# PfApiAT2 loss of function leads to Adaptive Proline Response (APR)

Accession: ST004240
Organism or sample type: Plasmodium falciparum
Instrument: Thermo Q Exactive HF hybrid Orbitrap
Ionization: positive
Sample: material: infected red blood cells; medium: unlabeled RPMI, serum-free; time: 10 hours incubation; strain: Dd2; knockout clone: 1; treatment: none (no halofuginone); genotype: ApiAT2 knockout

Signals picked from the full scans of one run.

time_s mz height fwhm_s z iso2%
655 102.128 1.9e6 2 - -
655 118.086 1.3e6 4 - -
656 186.213 5.3e5 9 - -
656 212.104 4.4e5 5 - -
656 214.079 4.3e5 21 - -
657 163.133 1.8e6 13 - -
658 112.112 2.8e6 3 - -
658 321.700 1.9e6 5 2 -
658 148.171 3.5e5 7 - -
659 186.214 4.5e5 2 - -
659 293.189 6.6e5 5 2 -
660 102.128 1.9e6 5 - -
660 350.720 6.1e5 4 2 -
660 186.229 5.1e5 16 - -
660 146.173 4.3e5 17 - -
660 186.228 4.2e5 6 - -
660 118.086 1.4e6 5 - -
661 123.595 8.5e5 4 - -
661 84.960 5.1e5 39 - -
662 72.081 2.8e6 4 - -
663 186.213 5.2e5 6 - -
665 112.112 2.3e6 2 - -
665 163.133 2.0e6 50 - -
665 186.230 5.5e5 22 - -
665 75.100 1.0e6 5 - -
665 300.197 7.2e5 4 2 -
665 148.171 3.1e5 13 - -
665 102.128 1.8e6 2 - -
666 124.087 5.3e5 36 - -
666 118.087 1.2e6 1 - -
667 186.233 3.0e5 10 - -
667 112.112 2.3e6 8 - -
667 186.213 4.8e5 7 - -
667 114.092 3.9e5 45 - -
667 102.128 1.8e6 3 - -
668 146.159 7.0e5 9 - -
668 118.086 1.5e6 11 - -
668 146.159 6.4e5 17 - -
668 184.064 3.4e5 2 - -
669 72.081 2.4e6 8 - -
670 102.128 1.9e6 2 - -
670 187.218 2.9e5 13 - -
670 125.986 1.2e6 25 - -
670 245.233 4.8e5 6 1 -
670 184.064 7.8e5 5 - -
672 184.065 1.1e6 3 - -
672 104.107 5.3e5 3 - -
673 484.276 1.3e6 6 1 6
673 184.082 1.3e6 14 - -
673 214.100 3.8e5 19 - -
673 243.645 3.6e5 4 - -
673 102.128 1.6e6 3 - -
673 329.230 5.7e5 9 1 -
673 207.058 4.1e5 14 - -
674 125.000 3.7e5 14 - -
674 104.107 7.2e5 6 - -
675 389.121 1.3e6 10 1 -
675 146.160 5.2e5 4 - -
675 228.037 3.9e5 13 - -
675 102.128 1.5e6 2 - -
676 84.960 4.9e5 39 - -
676 112.112 1.7e6 4 - -
677 184.080 1.1e6 16 - -
677 212.074 2.9e5 148 - -
678 184.067 1.2e6 4 - -
678 222.029 6.0e5 13 - -
678 298.187 4.3e5 6 - -
678 186.214 4.3e5 2 - -
678 72.081 2.0e6 1 - -
679 72.081 2.4e6 4 - -
679 102.128 1.7e6 4 - -
680 102.128 1.9e6 2 - -
680 186.213 5.4e5 16 - -
681 118.086 1.3e6 4 - -
681 214.079 4.1e5 12 - -
682 146.170 5.1e5 25 - -
683 129.102 5.1e5 7 - -
683 186.213 4.9e5 5 - -
683 112.112 1.6e6 4 - -
684 118.065 8.0e5 41 - -
684 112.112 1.5e6 7 - -
684 118.086 1.3e6 5 - -
685 125.986 1.1e6 11 - -
686 186.230 4.6e5 3 - -
686 190.157 3.6e5 5 - -
687 130.086 1.2e6 5 - -
687 214.100 4.3e5 30 - -
688 161.165 4.6e5 11 - -
688 72.081 1.7e6 3 - -
688 186.230 4.3e5 15 - -
689 146.171 4.5e5 32 - -
689 102.128 1.6e6 3 - -
689 118.086 1.2e6 2 - -
689 214.647 5.7e5 6 2 -
689 124.087 4.3e5 3 - -
690 72.081 1.7e6 2 - -
690 184.066 4.2e5 6 - -
691 112.112 1.5e6 1 - -
692 118.086 1.3e6 4 - -
692 186.213 4.8e5 11 - -
692 102.128 1.6e6 2 - -
692 146.159 5.0e5 8 - -
692 184.066 3.6e5 4 - -
693 102.128 1.7e6 3 - -
694 184.067 3.7e5 2 - -
694 72.081 1.6e6 1 - -
694 112.112 1.4e6 10 - -
695 124.087 4.8e5 7 - -
696 634.347 2.9e5 4 - -
696 72.081 1.7e6 2 - -
696 186.214 4.9e5 4 - -
697 186.213 6.2e5 8 - -
697 252.163 1.7e6 5 2 -
698 72.081 1.7e6 2 - -
700 102.128 1.5e6 1 - -
700 125.986 1.1e6 13 - -
701 118.086 1.2e6 2 - -
701 72.081 1.7e6 6 - -
701 102.128 1.7e6 1 - -
701 146.159 6.0e5 9 - -
702 489.114 1.8e6 6 1 5
702 112.112 1.4e6 5 - -
702 186.213 5.5e5 9 - -
702 118.086 1.4e6 1 - -
703 124.087 4.2e5 8 - -
704 102.128 1.5e6 1 - -
706 102.128 1.6e6 2 - -
707 112.112 1.2e6 2 - -
707 186.230 5.0e5 22 - -
708 124.087 4.9e5 2 - -
708 144.982 3.5e5 89 - -
708 75.100 9.2e5 1 - -
708 146.160 4.2e5 2 - -
708 214.100 4.2e5 21 - -
709 118.086 1.4e6 5 - -
709 107.070 4.2e5 152 - -
710 72.081 1.5e6 1 - -
710 112.112 1.4e6 4 - -
710 186.213 5.1e5 6 - -
710 146.159 4.2e5 12 - -
710 102.128 1.6e6 4 - -
710 118.086 1.3e6 2 - -
710 104.107 2.9e5 11 - -
711 75.100 9.4e5 6 - -
711 343.706 3.3e5 5 - -
712 72.081 1.2e6 2 - -
712 112.112 1.2e6 1 - -
713 72.081 1.4e6 5 - -
713 102.128 1.6e6 4 - -
713 124.087 4.4e5 11 - -
713 112.112 1.3e6 2 - -
713 125.986 1.1e6 6 1 -
715 118.086 1.3e6 2 - -
715 72.081 1.4e6 2 - -
715 186.213 5.0e5 7 - -
716 125.986 9.4e5 1 - -
716 118.065 6.6e5 2 - -
716 163.133 1.8e6 3 - -
716 112.112 1.1e6 2 - -
716 187.218 3.0e5 9 - -
717 75.100 9.7e5 3 - -
718 196.169 1.6e6 358 - -
718 112.112 1.3e6 3 - -
718 141.958 7.8e5 39 - -
718 186.214 5.0e5 10 - -
718 217.107 4.6e5 255 - -
718 114.092 4.1e5 130 - -
718 249.184 2.9e5 59 - -
718 72.081 1.3e6 3 - -
719 84.960 4.8e5 14 - -
719 215.088 3.1e5 8 - -
719 186.230 4.2e5 2 - -
720 102.128 1.6e6 6 - -
720 214.079 4.6e5 37 - -
721 344.065 6.2e5 6 1 -
722 473.119 3.1e6 6 1 3
722 163.133 2.0e6 8 - -
722 72.081 1.6e6 1 - -
722 118.086 1.3e6 22 - -
722 125.986 1.1e6 12 - -
722 495.101 3.3e5 4 1 -
722 112.051 5.9e5 6 - -
722 186.230 4.5e5 5 - -
722 214.100 3.9e5 5 - -
723 102.128 1.6e6 2 - -
724 186.214 5.1e5 4 - -
724 83.060 3.6e5 4 - -
725 215.088 3.0e5 1 - -
726 163.133 1.8e6 5 - -
726 186.214 5.1e5 6 - -
728 72.081 1.3e6 5 - -
729 186.230 5.2e5 18 - -
730 118.065 6.9e5 2 - -
730 72.081 1.2e6 2 - -
730 124.087 4.4e5 12 - -
731 163.133 1.8e6 2 - -
731 75.100 8.7e5 1 - -
731 214.100 4.2e5 13 - -
732 163.133 1.9e6 4 - -
732 112.112 1.0e6 3 - -
